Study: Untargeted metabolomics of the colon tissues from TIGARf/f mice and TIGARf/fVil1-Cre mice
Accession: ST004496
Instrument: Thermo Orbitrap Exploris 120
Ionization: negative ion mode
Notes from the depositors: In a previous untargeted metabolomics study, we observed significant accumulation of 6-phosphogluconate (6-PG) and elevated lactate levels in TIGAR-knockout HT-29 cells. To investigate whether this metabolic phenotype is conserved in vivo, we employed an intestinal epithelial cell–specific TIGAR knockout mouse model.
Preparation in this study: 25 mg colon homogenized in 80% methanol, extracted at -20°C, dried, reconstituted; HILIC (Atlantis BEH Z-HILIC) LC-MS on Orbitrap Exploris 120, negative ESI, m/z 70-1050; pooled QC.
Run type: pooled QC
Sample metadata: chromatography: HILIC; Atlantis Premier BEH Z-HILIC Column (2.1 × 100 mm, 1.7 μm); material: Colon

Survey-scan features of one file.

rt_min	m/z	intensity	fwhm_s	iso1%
4.73	87.009	4.4e7	4	3
4.73	129.019	4.0e7	2	6
4.73	161.046	2.3e7	4	6
4.73	195.051	2.1e7	3	7
4.73	191.020	1.7e7	4	7
4.73	83.014	9.6e6	3	-
4.73	89.024	7.3e6	5	4
4.74	179.056	2.1e8	4	0
4.74	239.077	2.3e7	4	8
4.74	99.009	1.5e7	2	4
4.74	180.059	1.4e7	4	3
4.75	87.009	3.4e7	2	-
4.79	87.009	6.6e6	2	-
4.93	131.083	6.6e6	4	6
4.95	290.034	1.0e7	20	12
4.97	572.080	7.6e6	3	18
5.05	214.049	1.4e8	4	5
5.05	288.120	1.1e7	2	11
5.10	78.959	6.3e6	1	-
5.12	230.997	6.7e6	2	10
5.12	78.959	1.1e7	4	-
5.17	346.055	1.0e7	3	12
5.18	306.077	2.1e8	4	11
5.18	272.089	1.2e7	4	11
5.18	288.066	5.8e6	4	11
5.19	78.959	2.2e7	1	-
5.19	191.020	7.2e6	6	-
5.20	146.046	2.4e7	1	-
5.20	78.959	2.7e7	1	-
5.21	267.072	1.2e7	4	11
5.21	87.009	5.3e6	7	4
5.21	128.035	2.4e7	1	-
5.21	110.985	9.3e6	3	-
5.21	664.118	5.7e6	2	26
5.22	147.049	7.3e6	1	-
5.22	78.959	1.6e7	2	-
5.23	315.081	6.1e6	2	8
5.23	146.046	3.4e8	2	5
5.23	318.077	8.0e7	2	12
5.23	132.030	4.1e7	1	6
5.24	102.056	5.6e7	2	5
5.25	128.035	8.9e7	3	-
5.25	147.049	1.8e7	3	-
5.26	115.004	1.2e7	1	-
5.26	314.019	8.7e6	7	11
5.27	88.040	4.0e7	2	-
5.28	75.009	7.0e6	4	-
5.28	540.054	5.1e7	3	17
5.28	662.102	2.6e7	3	23
5.29	132.030	1.2e8	1	-
5.30	146.046	3.9e8	2	6
5.30	128.035	1.0e8	2	5
5.30	102.056	6.8e7	2	4
5.30	315.081	5.6e6	2	11
5.31	132.030	2.2e8	2	5
5.31	323.029	2.4e7	4	10
5.31	273.038	5.3e8	3	8
5.31	88.040	5.6e7	1	-
5.31	202.079	5.9e6	7	-
5.32	115.004	2.0e7	2	-
5.32	547.083	1.3e7	2	17
5.32	114.020	6.4e6	2	5
5.32	372.963	6.1e6	3	10
5.33	132.030	2.3e8	2	4
5.33	75.009	1.2e7	3	3
5.34	296.008	7.3e6	4	9
5.35	191.020	1.2e7	5	7
5.35	224.023	8.9e6	2	8
5.35	287.050	7.3e6	3	-
5.37	132.030	2.7e7	2	-
5.38	174.041	2.3e7	1	-
5.38	188.056	1.2e7	3	8
5.41	88.040	7.6e6	5	-
5.41	130.051	6.2e6	3	5
5.42	174.041	5.5e7	3	7
5.42	117.019	1.2e7	1	-
5.42	114.020	5.9e6	2	5
5.42	73.030	9.5e6	1	-
5.44	73.029	2.1e7	2	-
5.44	191.020	7.6e6	3	7
5.45	117.019	5.0e7	3	-
5.45	117.019	4.6e7	1	-
5.45	171.006	2.6e7	2	-
5.45	78.959	6.8e6	1	-
5.46	73.030	2.3e7	2	-
5.46	96.970	6.2e6	1	-
5.48	174.041	6.1e7	1	6
5.48	78.959	7.4e6	2	-
5.48	130.051	6.2e6	1	5
5.48	191.020	6.1e6	4	-
5.48	88.040	6.8e6	1	-
5.50	96.970	1.8e7	4	-
5.50	168.991	1.9e7	5	4
5.50	117.019	4.0e7	1	-
5.50	73.029	3.6e7	3	-
5.50	270.932	6.6e6	3	-
5.51	78.959	1.4e7	2	-
5.51	343.019	1.2e7	2	7
5.51	341.004	1.1e7	3	7
5.51	171.006	4.6e7	2	4
